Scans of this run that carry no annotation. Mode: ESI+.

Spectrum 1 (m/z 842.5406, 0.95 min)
701.5728 (I=1.00)
813.6397 (I=0.21)
184.0759 (I=0.16)
186.0854 (I=0.11)
824.5759 (I=0.11)
88.1141 (I=0.05)
109.0513 (I=0.05)
123.1566 (I=0.05)
124.1317 (I=0.05)
150.9279 (I=0.05)
182.7778 (I=0.05)
185.0802 (I=0.05)
226.9082 (I=0.05)
322.1682 (I=0.05)
358.8822 (I=0.05)
375.2165 (I=0.05)
376.2653 (I=0.05)
377.8808 (I=0.05)

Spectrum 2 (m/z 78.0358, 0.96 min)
50.0160 (I=1.00)
52.0185 (I=1.00)
51.0269 (I=0.66)
42.0302 (I=0.34)
45.5599 (I=0.34)
46.6621 (I=0.34)
48.0830 (I=0.34)
49.3523 (I=0.34)
49.6638 (I=0.34)
52.5286 (I=0.34)
53.0176 (I=0.34)
53.4328 (I=0.34)
53.8930 (I=0.34)
56.1361 (I=0.34)
56.8428 (I=0.34)
57.7683 (I=0.34)
58.9514 (I=0.34)
60.3210 (I=0.34)

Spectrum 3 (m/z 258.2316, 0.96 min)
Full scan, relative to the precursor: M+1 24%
105.0744 (I=1.00)
258.2336 (I=0.94)
117.0716 (I=0.82)
91.0550 (I=0.65)
100.1139 (I=0.65)
45.0359 (I=0.49)
84.0810 (I=0.49)
86.0994 (I=0.49)
119.0890 (I=0.49)
69.0721 (I=0.32)
70.0661 (I=0.32)
78.9204 (I=0.32)
82.0725 (I=0.32)
89.0598 (I=0.32)
95.0842 (I=0.32)
129.0730 (I=0.32)
159.1215 (I=0.32)
213.9975 (I=0.32)

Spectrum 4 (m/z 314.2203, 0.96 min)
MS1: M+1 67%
70.0649 (I=1.00)
136.0659 (I=0.44)
141.1068 (I=0.28)
86.0955 (I=0.23)
146.1221 (I=0.23)
57.0718 (I=0.11)
67.0605 (I=0.11)
68.9425 (I=0.11)
69.0697 (I=0.11)
71.0897 (I=0.11)
81.0761 (I=0.11)
85.0671 (I=0.11)
87.0461 (I=0.11)
89.0598 (I=0.11)
95.0869 (I=0.11)
109.1041 (I=0.11)
121.0678 (I=0.11)
123.0568 (I=0.11)

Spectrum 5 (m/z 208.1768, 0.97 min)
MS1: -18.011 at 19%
91.0577 (I=1.00)
208.1763 (I=0.77)
120.0864 (I=0.20)
193.1544 (I=0.19)
117.0716 (I=0.15)
69.0709 (I=0.15)
190.1660 (I=0.11)
59.0507 (I=0.10)
192.1479 (I=0.08)
178.1281 (I=0.06)
57.0708 (I=0.04)
103.0544 (I=0.04)
105.0729 (I=0.04)
41.0411 (I=0.03)
65.0400 (I=0.03)
81.0711 (I=0.03)
106.0649 (I=0.03)
134.1042 (I=0.03)

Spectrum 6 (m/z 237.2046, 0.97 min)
125.0730 (I=1.00)
108.0483 (I=0.11)
156.0729 (I=0.10)
59.0540 (I=0.05)
91.0563 (I=0.05)
126.0998 (I=0.05)
43.0559 (I=0.03)
55.0558 (I=0.03)
57.0718 (I=0.03)
72.0802 (I=0.03)
80.0506 (I=0.03)
81.0344 (I=0.03)
93.0749 (I=0.03)
107.0601 (I=0.03)
109.0630 (I=0.03)
119.0966 (I=0.03)
123.0583 (I=0.03)
131.0379 (I=0.03)

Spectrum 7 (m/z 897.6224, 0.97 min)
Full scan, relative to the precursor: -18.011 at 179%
879.6099 (I=1.00)
184.0816 (I=0.55)
842.6645 (I=0.55)
86.0994 (I=0.36)
324.3741 (I=0.36)
376.9143 (I=0.36)
478.7190 (I=0.36)
574.0621 (I=0.36)
603.5509 (I=0.36)
688.5788 (I=0.36)
861.6135 (I=0.36)
880.7816 (I=0.36)
198.0564 (I=0.19)
248.0911 (I=0.19)
259.2621 (I=0.19)
261.0188 (I=0.19)
264.0427 (I=0.19)
264.2369 (I=0.19)

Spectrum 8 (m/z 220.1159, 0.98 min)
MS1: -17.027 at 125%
157.0840 (I=1.00)
185.0783 (I=1.00)
130.0744 (I=0.40)
133.9757 (I=0.40)
103.0572 (I=0.20)
146.0575 (I=0.20)
174.1034 (I=0.20)
175.1136 (I=0.20)
200.0351 (I=0.20)
203.0878 (I=0.20)
205.1579 (I=0.20)
206.2141 (I=0.20)
41.0033 (I=0.17)
154.8935 (I=0.17)
156.0782 (I=0.17)
156.1800 (I=0.17)
158.1161 (I=0.17)
159.9842 (I=0.17)

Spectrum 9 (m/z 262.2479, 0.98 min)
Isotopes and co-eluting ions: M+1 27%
200.2101 (I=1.00)
57.0718 (I=0.34)
88.0771 (I=0.34)
244.2368 (I=0.34)
262.2486 (I=0.34)
55.0495 (I=0.17)
58.0635 (I=0.17)
70.0696 (I=0.17)
99.0229 (I=0.17)
100.1111 (I=0.17)
102.0936 (I=0.17)
114.0922 (I=0.17)
117.0701 (I=0.17)
144.0872 (I=0.17)
146.0983 (I=0.17)
158.0985 (I=0.17)
170.0477 (I=0.17)
178.1112 (I=0.17)

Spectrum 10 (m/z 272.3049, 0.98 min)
75.0294 (I=1.00)
57.0708 (I=0.75)
71.0849 (I=0.75)
135.1249 (I=0.75)
254.2516 (I=0.75)
41.0402 (I=0.50)
43.0540 (I=0.50)
56.0498 (I=0.50)
67.0570 (I=0.50)
69.0732 (I=0.50)
70.0661 (I=0.50)
83.0891 (I=0.50)
93.0736 (I=0.50)
95.0869 (I=0.50)
104.0727 (I=0.50)
107.0863 (I=0.50)
182.0869 (I=0.50)
200.2101 (I=0.50)

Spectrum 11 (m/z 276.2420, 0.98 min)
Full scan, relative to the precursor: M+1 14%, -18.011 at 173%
84.0823 (I=1.00)
91.0577 (I=0.95)
258.2290 (I=0.92)
117.0762 (I=0.67)
105.0729 (I=0.61)
86.0981 (I=0.34)
159.1197 (I=0.34)
57.0718 (I=0.26)
70.0661 (I=0.26)
129.0730 (I=0.26)
41.0384 (I=0.17)
43.0550 (I=0.17)
69.0709 (I=0.17)
71.0861 (I=0.17)
81.0736 (I=0.17)
88.0771 (I=0.17)
89.0850 (I=0.17)
90.0813 (I=0.17)

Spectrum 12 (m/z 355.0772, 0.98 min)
261.0369 (I=1.00)
274.1119 (I=0.19)
153.0103 (I=0.14)
97.1024 (I=0.10)
119.0874 (I=0.10)
121.1003 (I=0.10)
232.0966 (I=0.10)
255.0815 (I=0.10)
257.1010 (I=0.10)
258.2245 (I=0.10)
273.1123 (I=0.10)
120.0032 (I=0.05)
123.0163 (I=0.05)
141.0701 (I=0.05)
142.9222 (I=0.05)
147.0324 (I=0.05)
155.9746 (I=0.05)
157.9430 (I=0.05)

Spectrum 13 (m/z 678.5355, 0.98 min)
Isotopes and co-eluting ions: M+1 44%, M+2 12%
184.0797 (I=1.00)
678.5333 (I=0.40)

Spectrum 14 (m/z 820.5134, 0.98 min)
184.0816 (I=1.00)
678.5369 (I=0.64)
679.5917 (I=0.19)
802.5892 (I=0.05)
803.5729 (I=0.05)
515.6967 (I=0.03)
595.3891 (I=0.03)
636.9098 (I=0.03)
765.5925 (I=0.03)
793.4897 (I=0.03)

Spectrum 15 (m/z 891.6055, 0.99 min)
184.0816 (I=1.00)
820.6096 (I=0.65)
679.5844 (I=0.16)
696.3969 (I=0.16)
834.6387 (I=0.16)
836.5928 (I=0.16)
185.0821 (I=0.08)
195.0752 (I=0.08)
197.8903 (I=0.08)
200.9704 (I=0.08)
204.7998 (I=0.08)
209.7548 (I=0.08)
247.1380 (I=0.08)
249.3101 (I=0.08)
255.9756 (I=0.08)
276.9649 (I=0.08)
279.7575 (I=0.08)
281.9195 (I=0.08)

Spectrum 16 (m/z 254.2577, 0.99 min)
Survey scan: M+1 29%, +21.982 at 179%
79.0552 (I=1.00)
229.1957 (I=1.00)
56.0529 (I=0.67)
59.0496 (I=0.67)
69.0708 (I=0.67)
81.0709 (I=0.67)
87.0499 (I=0.67)
93.0734 (I=0.67)
125.0272 (I=0.67)
216.0393 (I=0.67)
222.1278 (I=0.67)
224.8127 (I=0.67)
225.0108 (I=0.67)
225.1964 (I=0.67)
226.9587 (I=0.67)
227.1620 (I=0.67)
227.8615 (I=0.67)
228.9915 (I=0.67)

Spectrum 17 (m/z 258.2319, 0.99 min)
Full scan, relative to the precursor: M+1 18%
117.0714 (I=1.00)
258.2354 (I=0.86)
144.0837 (I=0.64)
70.0671 (I=0.52)
84.0847 (I=0.52)
91.0602 (I=0.52)
105.0757 (I=0.52)
129.0728 (I=0.39)
159.1195 (I=0.39)
55.0546 (I=0.26)
57.0707 (I=0.26)
95.0868 (I=0.26)
100.1152 (I=0.26)
202.1613 (I=0.26)
41.0420 (I=0.13)
89.0610 (I=0.13)
93.0721 (I=0.13)
109.1040 (I=0.13)

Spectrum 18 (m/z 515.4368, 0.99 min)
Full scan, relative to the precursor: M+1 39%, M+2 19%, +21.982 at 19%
143.0262 (I=1.00)
89.0093 (I=0.50)
115.0261 (I=0.50)
320.8246 (I=0.50)
55.0265 (I=0.25)
136.1428 (I=0.25)
148.8732 (I=0.25)
155.0140 (I=0.25)
155.1943 (I=0.25)
161.0327 (I=0.25)
181.1453 (I=0.25)
182.0866 (I=0.25)
208.1638 (I=0.25)
208.9087 (I=0.25)
213.1612 (I=0.25)
214.9356 (I=0.25)
230.9565 (I=0.25)
237.2069 (I=0.25)

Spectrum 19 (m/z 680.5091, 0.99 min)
184.0795 (I=1.00)
185.0838 (I=0.27)
186.0851 (I=0.25)
663.4830 (I=0.15)
607.4128 (I=0.07)
86.0980 (I=0.03)
551.3398 (I=0.03)

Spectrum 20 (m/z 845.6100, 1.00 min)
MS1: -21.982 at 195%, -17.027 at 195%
845.6073 (I=1.00)
680.5216 (I=0.32)
184.0852 (I=0.27)
704.5975 (I=0.21)
790.6212 (I=0.16)
228.2223 (I=0.11)
329.0196 (I=0.11)
442.0607 (I=0.11)
492.4183 (I=0.11)
493.4105 (I=0.11)
554.1516 (I=0.11)
611.0551 (I=0.11)
659.1245 (I=0.11)
728.6215 (I=0.11)
744.1888 (I=0.11)
756.5695 (I=0.11)
786.4813 (I=0.11)
813.5863 (I=0.11)

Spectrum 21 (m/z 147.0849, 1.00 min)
64.9278 (I=1.00)
91.0575 (I=0.23)
84.0448 (I=0.17)
102.0395 (I=0.17)
105.9577 (I=0.17)
65.0411 (I=0.12)
92.0499 (I=0.12)
93.0721 (I=0.12)
117.0730 (I=0.12)
119.0704 (I=0.12)
120.0446 (I=0.12)
129.0473 (I=0.12)
130.0422 (I=0.12)
133.9641 (I=0.12)
41.0402 (I=0.06)
51.0258 (I=0.06)
53.0359 (I=0.06)
60.0451 (I=0.06)

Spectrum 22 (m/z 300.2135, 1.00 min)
89.0610 (I=1.00)
45.0339 (I=0.33)
282.2897 (I=0.30)
69.0720 (I=0.20)
252.2764 (I=0.14)
133.0904 (I=0.14)
264.2799 (I=0.13)
55.0546 (I=0.10)
97.1022 (I=0.09)
67.0569 (I=0.08)
56.0518 (I=0.07)
57.0686 (I=0.06)
79.0552 (I=0.06)
81.0722 (I=0.06)
83.0864 (I=0.06)
93.0721 (I=0.06)
95.0868 (I=0.06)
70.0660 (I=0.04)

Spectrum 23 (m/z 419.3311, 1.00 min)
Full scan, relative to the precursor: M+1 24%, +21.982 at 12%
149.0259 (I=1.00)
71.0860 (I=0.84)
57.0718 (I=0.39)
85.1007 (I=0.39)
264.2776 (I=0.19)
282.2897 (I=0.19)
342.1280 (I=0.19)
43.0586 (I=0.10)
81.9032 (I=0.10)
89.0438 (I=0.10)
91.9259 (I=0.10)
92.8986 (I=0.10)
111.0621 (I=0.10)
118.0543 (I=0.10)
119.0305 (I=0.10)
133.0937 (I=0.10)
141.1567 (I=0.10)
148.0461 (I=0.10)

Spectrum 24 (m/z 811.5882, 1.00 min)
184.0795 (I=1.00)
185.0819 (I=0.17)
186.0812 (I=0.05)
262.0616 (I=0.02)

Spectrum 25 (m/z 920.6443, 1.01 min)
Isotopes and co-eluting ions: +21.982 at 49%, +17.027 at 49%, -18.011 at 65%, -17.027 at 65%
811.6233 (I=1.00)
920.6528 (I=0.73)
184.0795 (I=0.32)
185.0761 (I=0.15)
186.0870 (I=0.10)
239.8201 (I=0.10)
358.1046 (I=0.10)
410.7160 (I=0.10)
570.9172 (I=0.10)
583.8167 (I=0.10)
863.6348 (I=0.10)
865.6184 (I=0.10)
314.3680 (I=0.05)
315.8773 (I=0.05)
323.7361 (I=0.05)
327.0469 (I=0.05)
328.2654 (I=0.05)
329.1164 (I=0.05)

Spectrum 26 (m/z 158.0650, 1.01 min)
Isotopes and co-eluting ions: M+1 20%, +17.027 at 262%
130.0681 (I=1.00)
103.0558 (I=0.14)
143.0769 (I=0.13)
77.0379 (I=0.09)
41.0393 (I=0.06)
115.0565 (I=0.05)
128.0564 (I=0.04)
46.0297 (I=0.03)
57.0719 (I=0.03)
102.0965 (I=0.03)
43.0550 (I=0.02)
60.0463 (I=0.02)
131.0701 (I=0.02)

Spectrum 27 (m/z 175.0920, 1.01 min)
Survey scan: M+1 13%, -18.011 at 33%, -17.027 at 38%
132.0470 (I=1.00)
130.0681 (I=0.48)
104.0526 (I=0.16)
157.0771 (I=0.10)
44.0511 (I=0.10)
128.0500 (I=0.09)
158.0632 (I=0.07)
103.0601 (I=0.06)
146.0661 (I=0.05)
118.0652 (I=0.05)
105.0355 (I=0.05)
77.0391 (I=0.03)
115.0534 (I=0.02)
147.0648 (I=0.02)

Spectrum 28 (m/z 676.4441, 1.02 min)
184.0798 (I=1.00)
535.4849 (I=0.03)
86.0994 (I=0.03)

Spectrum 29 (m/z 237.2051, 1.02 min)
125.0730 (I=1.00)
108.0469 (I=0.15)
59.0507 (I=0.11)
45.0340 (I=0.08)
72.0838 (I=0.08)
126.0998 (I=0.08)
163.0402 (I=0.08)
93.0465 (I=0.04)
94.0633 (I=0.04)
96.0486 (I=0.04)
101.0611 (I=0.04)
102.0454 (I=0.04)
103.1086 (I=0.04)
105.0873 (I=0.04)
107.0674 (I=0.04)
112.0836 (I=0.04)
117.9888 (I=0.04)
119.0138 (I=0.04)

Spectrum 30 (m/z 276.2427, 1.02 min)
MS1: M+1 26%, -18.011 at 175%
258.2291 (I=1.00)
84.0836 (I=0.81)
105.0729 (I=0.72)
91.0563 (I=0.66)
117.0716 (I=0.61)
86.0981 (I=0.37)
57.0708 (I=0.22)
129.0714 (I=0.21)
100.1153 (I=0.21)
202.1676 (I=0.15)
119.0890 (I=0.15)
107.0922 (I=0.13)
88.0772 (I=0.13)
143.0903 (I=0.12)
159.1233 (I=0.11)
69.0721 (I=0.08)
43.0550 (I=0.07)
79.0566 (I=0.07)

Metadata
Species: Homo sapiens
Acquired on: ABI Sciex 6600 TripleTOF
Material: breast cancer cells
Genotype: YEATS8 knockdown
Strain: MCF-7
This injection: sample source: MCF-7 cell; chromatography: Reversed phase; ACQUITY UPLC BEH Amide (100 x 2.1mm,1.7um)
Project: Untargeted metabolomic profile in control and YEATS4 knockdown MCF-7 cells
